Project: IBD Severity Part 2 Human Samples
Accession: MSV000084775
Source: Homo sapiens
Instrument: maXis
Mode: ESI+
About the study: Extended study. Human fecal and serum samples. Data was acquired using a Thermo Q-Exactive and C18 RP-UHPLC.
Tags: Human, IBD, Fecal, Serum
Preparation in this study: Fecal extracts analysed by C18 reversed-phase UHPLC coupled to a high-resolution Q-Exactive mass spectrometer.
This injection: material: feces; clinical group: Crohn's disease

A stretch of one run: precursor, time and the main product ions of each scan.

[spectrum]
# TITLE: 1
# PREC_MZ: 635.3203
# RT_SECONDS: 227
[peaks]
343.165	100.00
344.170	28.83
466.234	4.84
467.242	7.50
468.240	3.43
510.222	10.60
511.227	6.37
512.238	3.65
633.335	3.70

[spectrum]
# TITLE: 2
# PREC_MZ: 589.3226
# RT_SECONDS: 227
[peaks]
239.181	24.90
303.173	24.57
361.177	21.79
454.806	21.10
465.101	24.22
472.350	22.49
498.660	22.14
539.762	21.10
586.293	100.00
586.802	22.49
587.184	26.29
587.212	27.68
587.263	35.98
587.326	26.63

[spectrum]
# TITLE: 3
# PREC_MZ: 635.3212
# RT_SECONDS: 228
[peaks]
123.046	2.64
148.080	2.70
180.103	5.74
343.165	100.00
344.169	25.22
345.174	4.66
466.232	4.05
467.241	5.40
468.243	2.36
510.228	10.40
511.231	6.63
573.172	2.64
632.225	2.82
633.337	10.89

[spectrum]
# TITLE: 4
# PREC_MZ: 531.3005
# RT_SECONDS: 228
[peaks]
180.104	74.25
303.167	37.42
304.117	35.09
313.182	33.32
404.178	39.19
405.210	40.93
406.166	40.36
471.135	94.13
481.257	33.90
489.150	58.47
512.168	64.31
528.225	45.03
528.282	100.00
529.272	59.07

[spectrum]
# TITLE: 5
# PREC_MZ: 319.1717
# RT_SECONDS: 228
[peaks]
106.067	10.42
134.060	34.06
135.040	6.92
135.064	13.45
148.076	100.00
149.080	14.31
166.088	36.23
176.070	12.60
185.100	6.14
194.084	36.87
194.122	8.48
242.055	7.46
259.142	5.68
305.085	5.52

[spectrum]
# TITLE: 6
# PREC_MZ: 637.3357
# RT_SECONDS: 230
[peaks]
180.107	2.23
343.167	63.53
344.173	100.00
345.178	19.89
346.181	3.33
468.250	2.21
469.256	21.29
470.259	6.25
510.217	2.30
512.242	15.49
513.246	6.52
605.296	2.12
634.350	2.32
635.296	3.97

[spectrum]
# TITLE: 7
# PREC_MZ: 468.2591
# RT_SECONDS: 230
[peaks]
103.038	5.34
110.070	14.64
137.059	7.24
164.075	5.63
177.058	5.34
180.101	7.90
271.145	12.73
285.162	21.73
286.164	8.48
331.124	5.85
343.168	18.14
344.173	100.00
345.180	33.72
466.288	9.36

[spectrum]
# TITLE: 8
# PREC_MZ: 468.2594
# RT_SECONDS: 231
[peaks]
110.071	2.65
120.080	2.47
156.076	5.21
271.143	8.07
272.148	2.58
285.160	11.21
329.151	2.55
343.165	17.04
344.173	100.00
345.176	28.20
346.183	2.15
447.092	2.65

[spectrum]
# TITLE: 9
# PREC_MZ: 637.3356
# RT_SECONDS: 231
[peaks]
200.114	4.98
313.196	3.94
343.169	31.23
344.172	100.00
345.172	5.27
469.257	19.41
486.671	5.16
512.235	19.52
513.245	5.62
633.842	20.80
634.239	4.11
634.342	30.81
634.842	7.36
635.344	5.45

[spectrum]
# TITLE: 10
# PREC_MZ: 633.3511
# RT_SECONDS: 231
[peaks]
114.865	16.04
133.084	19.15
180.101	17.60
232.145	14.70
303.178	19.60
313.135	17.60
343.168	20.26
344.181	36.08
345.141	16.71
553.560	17.60
613.287	21.17
630.335	100.00
630.840	27.63
631.363	14.26

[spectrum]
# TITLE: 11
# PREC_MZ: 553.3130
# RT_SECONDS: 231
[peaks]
181.049	46.51
246.090	45.86
276.116	44.59
288.922	61.14
294.184	36.93
313.140	37.57
325.148	38.22
349.111	44.59
404.680	43.95
471.139	52.22
531.171	43.32
550.235	42.69
551.221	71.33
551.262	100.00

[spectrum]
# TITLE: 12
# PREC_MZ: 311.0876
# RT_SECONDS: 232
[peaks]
65.038	6.24
92.049	39.45
93.054	5.24
108.044	67.77
110.059	5.94
127.050	5.47
141.053	9.99
154.061	12.61
155.068	7.65
156.012	26.68
156.077	100.00
157.080	9.45
173.060	12.74
230.081	7.38

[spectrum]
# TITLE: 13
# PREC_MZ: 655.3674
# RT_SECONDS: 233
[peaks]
133.086	71.22
177.111	28.40
311.078	26.81
345.150	28.80
411.037	24.80
550.701	24.80
647.178	25.60
652.196	28.00
652.348	100.00
652.837	42.81
653.232	34.02
653.282	56.80
653.353	58.39
653.853	42.41

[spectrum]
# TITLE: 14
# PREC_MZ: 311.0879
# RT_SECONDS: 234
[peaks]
80.050	5.98
92.050	55.27
93.054	6.18
108.045	83.69
110.060	5.60
127.051	7.34
141.053	9.89
154.062	19.67
155.067	6.21
156.012	20.37
156.077	100.00
157.079	7.16
173.059	16.16
245.103	6.40

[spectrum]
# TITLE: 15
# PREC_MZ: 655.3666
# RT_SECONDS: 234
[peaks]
177.111	21.48
311.076	33.35
412.327	24.83
443.314	63.35
503.746	21.48
588.196	32.98
645.197	21.11
652.251	26.31
652.329	74.86
652.846	92.22
653.189	39.64
653.231	24.46
653.287	40.39
653.348	100.00

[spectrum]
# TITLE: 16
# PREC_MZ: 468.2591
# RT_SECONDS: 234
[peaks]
83.088	8.39
110.071	14.54
156.077	21.11
166.085	6.23
180.101	8.83
189.039	6.14
303.176	6.57
325.093	6.05
325.115	6.84
343.166	29.76
344.173	99.76
345.178	100.00
346.186	17.65
375.088	7.01

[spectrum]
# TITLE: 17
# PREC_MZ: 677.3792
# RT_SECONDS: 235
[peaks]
133.085	51.64
261.133	40.77
303.171	41.32
534.144	30.98
597.214	66.85
599.178	35.88
659.218	33.15
665.313	32.60
674.268	51.64
674.360	100.00
674.855	58.17
675.208	38.59
675.371	32.60
675.868	32.60

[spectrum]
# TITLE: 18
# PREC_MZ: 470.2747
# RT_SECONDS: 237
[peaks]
83.085	6.54
120.079	4.82
126.093	10.04
156.076	13.44
166.090	16.03
180.099	9.18
194.083	4.82
227.142	6.54
271.140	6.09
285.160	5.93
344.180	16.13
345.183	100.00
346.181	24.39
468.306	6.24

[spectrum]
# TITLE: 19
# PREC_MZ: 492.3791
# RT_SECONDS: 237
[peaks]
128.071	23.55
139.037	5.13
161.057	6.72
175.076	4.98
196.109	19.32
197.113	12.00
251.087	5.89
284.043	5.06
299.093	4.68
312.145	4.75
317.739	5.28
406.255	5.06
474.359	100.00
475.361	30.10

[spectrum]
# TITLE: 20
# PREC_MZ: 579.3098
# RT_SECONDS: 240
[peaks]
95.052	22.88
129.105	22.53
180.100	23.24
262.095	24.29
336.091	21.47
484.098	20.42
521.292	100.00
537.259	22.88
538.276	21.83

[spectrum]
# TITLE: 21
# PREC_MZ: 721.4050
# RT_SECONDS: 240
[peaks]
221.133	42.52
327.200	37.13
538.131	43.11
554.743	37.73
571.205	37.13
641.199	34.14
718.395	55.69
718.880	100.00
719.309	51.50
719.380	83.85
719.642	36.54

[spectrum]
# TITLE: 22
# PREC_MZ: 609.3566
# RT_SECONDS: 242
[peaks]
181.102	3.80
342.052	4.15
346.156	4.44
360.163	3.86
403.092	4.21
431.111	4.62
466.246	6.37
467.687	4.39
468.227	6.96
485.275	3.80
567.303	4.50
589.290	3.98
591.318	4.74
609.348	100.00

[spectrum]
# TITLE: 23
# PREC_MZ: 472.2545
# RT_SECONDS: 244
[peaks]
124.078	6.78
138.091	4.27
166.084	4.56
168.066	10.08
168.102	4.81
180.103	100.00
181.106	11.48
303.169	12.02
346.130	7.75
347.135	4.41
347.161	13.89
348.157	5.85
423.301	3.34
469.304	5.42

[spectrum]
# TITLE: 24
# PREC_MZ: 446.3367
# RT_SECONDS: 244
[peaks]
100.076	4.47
128.070	13.06
147.116	2.31
161.131	2.21
273.219	3.35
428.317	17.80
429.321	7.39
430.332	100.00
431.335	23.57

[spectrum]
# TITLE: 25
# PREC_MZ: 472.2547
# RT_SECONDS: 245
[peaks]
124.077	3.52
168.066	6.85
169.068	2.09
180.102	100.00
181.106	13.85
182.106	2.76
232.100	2.20
303.172	10.94
304.170	4.04
347.159	25.15
348.165	4.86
469.310	2.51

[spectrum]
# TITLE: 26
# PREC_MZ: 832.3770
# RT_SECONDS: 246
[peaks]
124.077	2.65
180.102	100.00
181.104	5.63
303.170	89.84
304.176	14.70
305.186	12.35
306.185	2.73
347.163	3.74
403.096	9.06
528.179	20.91
529.181	5.88
530.196	10.19
531.198	7.09
829.049	3.66

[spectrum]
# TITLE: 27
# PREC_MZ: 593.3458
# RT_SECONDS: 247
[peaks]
343.166	80.03
344.173	100.00
345.176	21.67
346.179	2.45
466.234	3.13
467.241	2.28
468.249	19.92
469.255	14.69
470.260	4.65
591.318	4.51

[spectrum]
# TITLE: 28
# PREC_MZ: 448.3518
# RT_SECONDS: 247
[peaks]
100.075	6.53
109.097	2.51
128.071	12.70
147.117	2.04
161.134	3.20
164.071	2.28
180.101	2.96
255.212	5.24
273.219	4.52
413.321	2.25
430.332	100.00
431.334	26.95
432.337	4.28

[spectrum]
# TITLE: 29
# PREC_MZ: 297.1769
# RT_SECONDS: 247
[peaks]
83.086	25.44
96.080	16.32
110.060	56.05
124.076	66.11
125.085	43.80
126.092	67.82
136.080	16.80
164.068	25.76
170.080	14.76
181.108	17.11
211.119	17.42
271.145	25.44
285.160	100.00
286.163	22.45

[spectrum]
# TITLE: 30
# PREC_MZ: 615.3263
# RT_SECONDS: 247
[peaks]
202.083	27.73
313.152	15.81
321.156	13.81
325.153	47.18
343.165	11.82
365.147	77.26
366.157	43.35
367.162	24.63
446.245	18.09
490.230	100.00
491.235	54.28
492.244	41.82
493.236	12.82
613.298	36.90

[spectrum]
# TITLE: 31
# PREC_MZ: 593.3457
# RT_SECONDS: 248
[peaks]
343.166	100.00
344.173	92.14
345.176	18.87
346.180	2.34
466.235	4.97
467.241	4.84
468.250	17.72
469.256	13.42
470.261	4.89
591.318	13.18

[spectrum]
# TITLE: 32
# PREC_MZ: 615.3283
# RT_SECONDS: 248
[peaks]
146.059	15.00
202.085	26.36
313.154	14.58
315.166	10.42
321.156	11.98
325.150	43.53
365.147	100.00
366.154	49.67
367.149	15.51
446.244	15.84
490.233	59.16
491.232	61.88
492.249	32.30
613.299	46.16

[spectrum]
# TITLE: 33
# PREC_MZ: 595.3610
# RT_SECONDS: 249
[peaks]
126.091	2.64
166.086	2.99
343.166	47.68
344.172	100.00
345.180	65.62
346.184	11.93
467.237	2.20
468.249	16.58
469.255	12.13
470.265	88.23
471.268	24.73
472.272	4.10
592.320	4.89
593.333	23.41

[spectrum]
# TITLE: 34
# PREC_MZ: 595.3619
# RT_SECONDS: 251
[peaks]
126.091	3.74
166.087	4.85
180.103	3.06
343.166	32.23
344.173	69.38
345.180	75.29
346.184	12.59
468.248	10.80
469.256	10.18
470.265	100.00
471.269	34.45
472.271	5.52
592.315	4.07
593.332	12.16

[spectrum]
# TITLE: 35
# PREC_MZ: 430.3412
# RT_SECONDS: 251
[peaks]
100.076	11.92
109.099	4.67
116.073	4.81
128.070	100.00
129.073	10.18
133.098	4.60
135.119	5.16
140.105	12.13
161.132	18.54
202.135	5.23
255.210	15.75
273.221	17.28
274.220	4.74
412.321	5.37

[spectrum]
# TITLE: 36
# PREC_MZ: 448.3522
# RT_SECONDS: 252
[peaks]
100.076	4.39
128.071	31.57
129.075	2.42
161.133	5.37
255.212	4.45
273.222	4.53
430.331	100.00
431.335	34.18
432.337	5.54

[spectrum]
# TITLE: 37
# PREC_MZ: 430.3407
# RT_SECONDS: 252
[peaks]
100.079	5.59
128.071	100.00
129.073	11.27
156.103	14.38
159.113	4.97
161.133	7.07
233.078	4.74
244.020	4.43
254.198	5.44
255.210	13.99
259.143	4.74
273.222	24.55
314.109	5.29
412.318	7.23

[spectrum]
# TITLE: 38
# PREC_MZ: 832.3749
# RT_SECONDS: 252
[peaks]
124.077	3.26
180.103	38.16
181.105	6.78
303.171	100.00
304.176	15.88
345.141	2.83
391.095	6.31
403.103	4.42
528.182	11.16
529.175	3.65
529.216	3.22
530.202	12.74
531.206	2.92
642.299	3.00

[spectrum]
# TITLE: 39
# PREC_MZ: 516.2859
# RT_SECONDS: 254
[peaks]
98.098	16.02
162.130	15.32
180.100	31.85
240.061	11.09
396.132	10.56
396.324	100.00
397.326	17.60
423.149	10.21
457.137	11.44

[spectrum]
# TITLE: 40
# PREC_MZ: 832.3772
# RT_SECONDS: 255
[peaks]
180.103	100.00
181.106	9.22
303.171	62.99
304.173	9.03
305.189	12.72
306.191	2.34
403.094	5.36
528.182	12.32
529.184	2.79
530.194	24.01
531.209	4.70
532.193	2.79

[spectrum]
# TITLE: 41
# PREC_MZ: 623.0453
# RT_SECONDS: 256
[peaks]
331.957	5.51
353.955	5.19
373.177	6.25
393.971	12.05
413.976	10.48
415.974	10.17
455.989	14.02
457.983	5.37
466.234	10.32
475.993	10.30
477.987	33.29
540.007	100.00
541.014	5.43
558.014	31.83

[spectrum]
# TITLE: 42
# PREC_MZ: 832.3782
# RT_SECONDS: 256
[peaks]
180.102	100.00
181.106	7.45
303.172	37.72
304.178	5.06
305.185	27.15
343.117	4.79
403.097	5.39
528.180	6.99
530.194	25.49
531.202	6.52
532.185	5.26
599.008	4.32
659.225	3.92
829.042	3.92

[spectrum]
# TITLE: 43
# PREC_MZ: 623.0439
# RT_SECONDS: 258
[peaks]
289.945	8.20
331.956	12.38
351.959	6.01
391.973	4.43
393.971	22.18
413.980	10.18
415.973	14.57
455.989	23.87
466.232	4.60
475.992	18.33
477.989	36.05
540.007	100.00
541.005	13.56
558.014	36.21

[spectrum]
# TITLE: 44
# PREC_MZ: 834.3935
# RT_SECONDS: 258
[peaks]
180.102	100.00
181.106	6.96
303.171	4.75
305.187	19.40
403.093	8.44
405.119	3.36
528.182	4.19
529.180	5.35
530.196	22.72
532.202	5.58
540.656	2.90
685.931	3.27
831.479	2.86
834.389	3.13

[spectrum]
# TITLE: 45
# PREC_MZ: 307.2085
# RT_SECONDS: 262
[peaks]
83.085	7.64
105.070	4.05
108.079	8.51
109.090	6.33
110.098	3.25
122.097	100.00
123.100	7.76
126.091	3.17
136.112	4.05
164.108	13.71
174.130	2.58
182.117	43.33
183.121	4.19
247.183	5.36

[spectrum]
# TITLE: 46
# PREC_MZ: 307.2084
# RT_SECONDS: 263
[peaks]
83.086	9.18
105.070	3.97
110.097	5.16
119.085	4.97
122.096	100.00
123.102	10.52
136.113	3.60
162.094	3.24
164.106	12.85
165.093	3.36
180.103	6.72
182.118	45.75
183.122	5.99
247.178	6.48

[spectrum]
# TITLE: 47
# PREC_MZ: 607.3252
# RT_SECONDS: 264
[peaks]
124.076	5.58
166.085	6.57
180.102	100.00
181.102	5.06
289.151	5.28
303.170	39.70
304.180	11.17
347.158	6.57
383.012	4.98
422.205	4.75
503.157	4.83
605.225	4.53
605.299	4.75

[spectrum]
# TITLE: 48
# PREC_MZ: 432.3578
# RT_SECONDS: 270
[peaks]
84.080	4.19
112.075	39.60
113.080	3.75
119.088	4.23
140.110	2.84
142.127	3.27
161.138	9.08
215.179	3.49
255.219	7.64
273.222	5.98
414.337	100.00
415.343	28.42
416.343	2.97
430.330	4.71

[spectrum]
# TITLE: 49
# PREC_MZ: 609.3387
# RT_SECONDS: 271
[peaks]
120.081	5.08
124.078	6.78
180.102	100.00
181.104	12.35
287.146	4.30
303.167	34.81
304.176	12.23
315.162	4.72
347.158	4.54
429.228	4.42
483.833	3.69
484.233	4.60
485.247	6.60
561.189	3.69

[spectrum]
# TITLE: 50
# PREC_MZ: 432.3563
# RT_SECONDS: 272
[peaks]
84.080	11.05
97.063	5.91
111.043	4.99
112.079	5.99
136.081	6.06
161.129	5.14
162.130	11.51
255.214	6.06
273.224	10.67
349.888	4.45
396.324	4.61
414.337	100.00
415.341	10.21
416.332	4.83

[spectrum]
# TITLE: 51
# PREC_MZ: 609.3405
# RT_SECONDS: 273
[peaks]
124.072	5.46
142.936	5.00
180.102	100.00
181.104	12.84
303.170	65.77
304.169	4.77
305.181	6.00
317.150	5.31
361.175	10.31
411.203	4.85
469.237	5.15
484.248	8.39
485.246	4.54
500.262	4.85

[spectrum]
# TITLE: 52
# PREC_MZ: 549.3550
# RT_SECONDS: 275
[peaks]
299.176	100.00
300.182	90.19
301.186	19.76
302.190	3.14
422.244	3.27
423.250	4.14
424.260	10.85
425.266	14.04
426.269	3.80
547.326	11.00

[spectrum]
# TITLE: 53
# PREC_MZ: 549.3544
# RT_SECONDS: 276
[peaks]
126.088	2.61
201.055	2.94
293.163	2.68
299.175	100.00
300.182	94.53
301.187	18.59
381.269	3.01
422.246	7.14
423.239	2.75
424.262	7.21
425.268	19.40
426.275	6.38
445.224	2.54
547.332	6.23

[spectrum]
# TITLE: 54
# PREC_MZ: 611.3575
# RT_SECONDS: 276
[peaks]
99.048	5.19
120.081	5.19
180.103	100.00
181.109	12.25
195.958	5.89
206.091	6.12
303.167	24.34
304.169	4.81
320.375	4.81
330.158	4.42
400.836	4.88
415.265	5.66
422.745	4.50
429.234	5.74

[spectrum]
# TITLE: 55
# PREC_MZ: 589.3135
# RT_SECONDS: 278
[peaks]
299.142	20.48
344.166	14.53
348.213	13.27
393.211	9.93
406.207	11.19
411.219	9.03
421.237	18.41
447.208	9.66
462.200	11.46
464.220	100.00
465.223	93.16
466.234	75.44
467.240	23.65
491.182	8.84

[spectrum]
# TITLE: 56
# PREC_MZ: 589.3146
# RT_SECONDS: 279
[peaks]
299.139	26.95
300.141	6.47
301.157	5.61
343.165	6.49
346.193	8.53
348.212	9.47
392.197	11.43
406.213	12.60
421.235	12.48
464.218	68.02
465.223	47.80
466.234	100.00
467.235	28.61
468.234	4.69

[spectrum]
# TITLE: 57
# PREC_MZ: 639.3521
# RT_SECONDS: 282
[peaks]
169.026	4.53
180.103	100.00
181.102	9.76
294.123	4.53
303.177	4.84
331.157	4.92
332.171	6.24
345.186	7.50
347.159	46.22
348.160	14.90
371.163	4.76
415.147	4.76
470.261	11.47
471.272	5.08

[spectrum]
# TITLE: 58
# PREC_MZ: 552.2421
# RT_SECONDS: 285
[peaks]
136.924	6.63
395.226	94.63
396.230	24.33
413.236	100.00
414.239	31.88
431.247	55.91
432.248	12.41
493.194	80.47
494.196	24.85
495.196	6.43
511.205	72.51
512.208	14.54
513.203	7.75
529.212	6.97

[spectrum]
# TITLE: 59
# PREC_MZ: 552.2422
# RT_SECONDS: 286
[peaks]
147.117	4.48
395.226	56.84
396.232	16.25
413.237	100.00
414.241	24.90
415.242	4.25
431.248	46.83
432.251	7.58
493.194	60.30
494.194	13.56
495.196	6.56
511.203	41.09
512.208	17.29
513.202	6.09

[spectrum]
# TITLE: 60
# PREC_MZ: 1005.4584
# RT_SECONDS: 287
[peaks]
262.889	6.44
357.279	17.09
358.282	4.11
397.271	4.55
517.217	6.55
613.143	17.04
614.158	5.05
615.137	3.44
631.153	100.00
632.157	33.86
633.152	19.53
634.144	5.27
644.009	3.50
987.416	5.16

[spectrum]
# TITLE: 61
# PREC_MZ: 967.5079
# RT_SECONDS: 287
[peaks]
357.276	10.01
379.259	11.59
397.273	100.00
398.231	3.20
398.275	24.56
415.284	30.86
416.280	7.89
493.190	4.44
512.214	4.04
529.219	5.57
614.180	3.16
789.604	4.09
807.555	3.60
808.570	4.73

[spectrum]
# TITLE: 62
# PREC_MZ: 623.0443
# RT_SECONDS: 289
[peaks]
208.097	6.04
287.953	6.01
290.926	6.18
331.956	9.40
393.972	17.02
413.979	9.99
415.974	13.87
455.985	19.77
457.990	7.21
475.996	22.38
477.989	27.55
540.008	100.00
541.007	14.11
558.013	26.58

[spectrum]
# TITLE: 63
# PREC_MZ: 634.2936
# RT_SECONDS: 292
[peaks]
136.921	87.26
154.933	50.68
172.944	53.66
177.947	67.24
190.952	34.25
195.959	76.76
213.969	64.50
395.225	56.49
413.237	100.00
414.239	41.16
431.248	44.31
493.191	57.67
511.203	89.16
529.213	53.52

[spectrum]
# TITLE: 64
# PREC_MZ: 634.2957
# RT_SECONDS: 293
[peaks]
136.922	100.00
154.932	79.59
172.944	54.05
177.948	71.88
195.958	76.37
213.971	65.23
395.227	81.05
413.237	98.88
414.241	29.79
431.249	52.20
493.193	73.97
511.203	95.70
529.217	41.26
547.224	30.79

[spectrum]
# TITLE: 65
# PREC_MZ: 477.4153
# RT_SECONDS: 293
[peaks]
84.083	11.64
86.098	19.27
98.985	7.06
103.124	18.32
177.166	7.06
339.275	6.49
344.998	7.73
424.353	8.97
425.362	6.96
441.385	100.00
442.389	58.59
459.396	76.42
460.394	18.90
475.341	8.30

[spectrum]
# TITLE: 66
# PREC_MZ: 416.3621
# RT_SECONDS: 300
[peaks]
105.072	14.59
114.091	14.00
121.101	25.43
135.115	14.78
145.101	16.37
159.114	14.00
161.132	100.00
162.136	16.96
173.131	15.97
255.211	57.57
256.211	16.76
273.223	69.40
398.345	61.12
399.344	16.56

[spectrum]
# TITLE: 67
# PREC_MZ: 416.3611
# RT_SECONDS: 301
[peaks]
70.065	14.79
124.113	14.05
135.116	10.85
147.117	12.49
149.133	9.44
159.118	12.93
161.132	100.00
162.136	13.00
255.214	48.99
256.217	9.14
273.221	52.83
274.223	17.91
398.344	57.53
399.346	19.70

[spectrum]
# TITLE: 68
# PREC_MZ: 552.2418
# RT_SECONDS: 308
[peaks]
357.276	13.12
395.227	73.14
396.228	19.76
413.237	95.56
414.240	18.73
431.248	37.57
493.195	71.09
494.196	18.69
495.199	11.69
511.203	100.00
512.208	36.82
529.212	87.11
530.221	29.74
547.225	26.59

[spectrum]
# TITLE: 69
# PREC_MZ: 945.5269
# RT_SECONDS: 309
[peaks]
339.268	7.92
357.279	100.00
358.283	25.24
375.289	12.34
376.292	3.46
767.572	3.04

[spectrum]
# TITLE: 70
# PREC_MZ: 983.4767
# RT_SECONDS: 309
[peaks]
357.281	8.06
397.272	16.66
398.274	8.91
511.209	5.96
517.223	23.67
529.213	9.75
530.216	5.48
547.225	6.32
788.526	4.75
885.395	4.32
885.488	100.00
886.484	54.74
887.498	20.03
909.512	12.76

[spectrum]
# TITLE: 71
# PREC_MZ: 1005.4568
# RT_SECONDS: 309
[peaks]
262.893	2.17
357.279	7.98
358.285	2.79
397.266	5.91
631.153	100.00
632.156	25.59
633.164	7.62
634.151	3.02
635.146	2.30
637.175	2.89
649.157	2.43

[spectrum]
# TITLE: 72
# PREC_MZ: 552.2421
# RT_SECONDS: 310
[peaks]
357.278	14.31
395.227	49.76
396.229	12.90
413.236	87.40
414.239	24.04
431.248	40.60
493.192	72.46
494.197	27.37
511.203	94.97
512.206	24.88
529.216	100.00
530.214	35.67
547.221	17.71
548.225	10.51

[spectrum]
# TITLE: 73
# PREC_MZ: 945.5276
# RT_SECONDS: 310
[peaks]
195.134	2.64
339.270	9.50
340.275	2.66
357.279	100.00
358.283	27.42
359.292	2.42
375.289	15.36
376.301	6.71
767.585	2.37

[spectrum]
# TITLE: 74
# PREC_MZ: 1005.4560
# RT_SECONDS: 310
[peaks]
209.086	3.80
357.284	11.15
518.220	3.92
631.153	100.00
632.154	33.69
633.147	9.16
635.140	3.74
637.157	8.53
649.170	3.55
886.494	3.80

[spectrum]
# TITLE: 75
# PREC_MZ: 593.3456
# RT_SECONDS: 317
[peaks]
121.089	4.14
124.075	13.24
180.102	100.00
180.133	4.33
181.107	10.80
299.175	6.65
303.172	55.81
304.171	16.82
343.165	9.29
344.170	7.47
347.159	7.15
431.451	4.14
468.243	15.82
469.255	7.72

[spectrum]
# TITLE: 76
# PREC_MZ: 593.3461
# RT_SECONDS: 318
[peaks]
124.076	7.70
180.102	100.00
181.106	11.07
303.171	54.15
304.177	11.22
343.165	14.42
344.173	12.54
468.248	5.18
469.253	2.88

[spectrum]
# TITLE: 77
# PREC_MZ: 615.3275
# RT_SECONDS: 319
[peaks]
180.097	6.38
188.068	4.79
202.084	33.37
303.172	9.65
313.152	100.00
314.157	22.72
325.156	54.59
326.159	6.75
327.156	4.43
327.196	4.93
347.133	6.82
497.828	4.43

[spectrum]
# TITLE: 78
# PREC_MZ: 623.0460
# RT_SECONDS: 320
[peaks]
289.945	7.32
291.941	5.49
331.957	11.49
349.963	6.53
351.957	7.37
393.971	20.14
413.979	15.91
415.971	10.30
455.989	19.34
475.991	17.51
477.989	39.65
540.007	100.00
541.005	10.73
558.017	29.87

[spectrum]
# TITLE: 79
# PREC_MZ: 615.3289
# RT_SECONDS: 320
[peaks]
180.103	6.75
190.089	8.04
202.084	75.59
281.164	9.25
313.155	100.00
314.157	25.32
315.168	35.94
316.184	7.48
325.155	75.24
326.155	12.62
327.167	15.27
327.203	5.63
490.250	7.07
492.264	5.06

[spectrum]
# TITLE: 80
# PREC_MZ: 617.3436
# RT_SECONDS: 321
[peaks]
202.085	40.62
203.084	7.83
313.154	100.00
314.158	17.31
315.167	31.76
316.173	6.57
325.152	50.83
326.156	6.88
327.167	12.79
393.968	8.72
475.994	6.17
477.988	15.98
540.006	28.71
558.025	10.67

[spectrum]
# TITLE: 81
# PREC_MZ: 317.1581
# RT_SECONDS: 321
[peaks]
110.098	4.86
124.078	5.51
180.102	100.00
181.105	10.70
200.057	5.06
204.036	25.37
206.050	15.95
222.043	12.13
224.065	13.43
240.056	28.98
241.051	6.62
242.070	14.27
258.066	8.69
271.114	5.45

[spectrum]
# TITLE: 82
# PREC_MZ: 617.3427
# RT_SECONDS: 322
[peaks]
202.084	38.18
203.088	6.56
313.153	100.00
314.157	22.60
315.169	14.43
325.153	44.34
326.157	8.20
413.984	6.53
455.985	7.20
477.990	8.20
490.229	9.47
540.006	32.37
558.020	10.92
615.308	23.90

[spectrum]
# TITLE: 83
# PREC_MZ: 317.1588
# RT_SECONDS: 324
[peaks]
110.095	3.93
124.076	8.75
137.061	4.09
138.091	9.38
162.088	4.66
180.101	100.00
181.108	11.84
204.033	11.58
206.051	15.66
222.044	7.23
224.060	16.03
240.057	9.48
241.090	3.93
242.073	12.10

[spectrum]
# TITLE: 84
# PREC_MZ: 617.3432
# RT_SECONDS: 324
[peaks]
148.073	9.33
180.102	10.91
202.084	77.39
313.152	100.00
314.154	15.19
315.167	79.15
316.168	14.36
325.153	39.50
326.159	8.54
327.170	32.23
477.991	12.88
540.004	37.84
558.017	15.15
615.315	11.05

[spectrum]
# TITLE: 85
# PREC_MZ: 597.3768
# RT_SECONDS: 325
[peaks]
180.102	100.00
181.105	11.86
303.171	14.89
304.174	3.82
305.184	4.53

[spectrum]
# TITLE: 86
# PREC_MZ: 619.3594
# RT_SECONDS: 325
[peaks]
202.084	46.09
313.151	26.78
315.168	58.74
325.154	14.28
327.168	18.93
331.954	9.50
393.970	23.21
415.973	12.77
455.987	11.67
475.995	17.31
477.991	41.87
540.005	100.00
541.015	15.11
558.013	29.44

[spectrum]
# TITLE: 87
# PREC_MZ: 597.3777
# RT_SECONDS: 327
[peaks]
180.102	100.00
181.104	16.54
303.169	20.00
305.186	5.02
470.264	2.81

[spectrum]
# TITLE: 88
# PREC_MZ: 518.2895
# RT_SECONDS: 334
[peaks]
145.134	20.41
395.226	19.80
396.229	7.37
413.237	69.38
414.241	21.13
431.246	100.00
432.249	28.34
433.258	7.31
449.258	56.10
450.262	15.87
467.270	10.23
483.394	27.78
484.395	5.82
495.260	6.96

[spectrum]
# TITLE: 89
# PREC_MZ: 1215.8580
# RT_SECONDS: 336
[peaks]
415.283	4.68
823.541	100.00
824.547	46.17
825.551	19.45
826.541	2.34
827.512	3.26
829.564	6.38
841.548	23.63
842.553	22.14
843.563	3.33

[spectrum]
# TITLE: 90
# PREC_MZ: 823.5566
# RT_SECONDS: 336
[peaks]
357.279	25.16
358.290	12.83
413.237	40.62
414.238	16.10
431.247	69.96
432.251	12.46
437.265	36.48
449.256	95.49
450.264	16.85
467.275	13.59
787.516	29.06
805.532	100.00
806.536	48.55
807.545	24.15

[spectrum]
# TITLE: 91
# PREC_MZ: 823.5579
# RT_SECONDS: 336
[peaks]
357.279	41.75
413.236	34.34
414.235	14.43
431.246	89.72
433.251	11.96
437.260	20.52
449.259	42.98
450.263	14.13
467.265	27.74
468.276	11.03
618.390	12.48
805.526	100.00
806.534	54.43
807.541	26.90
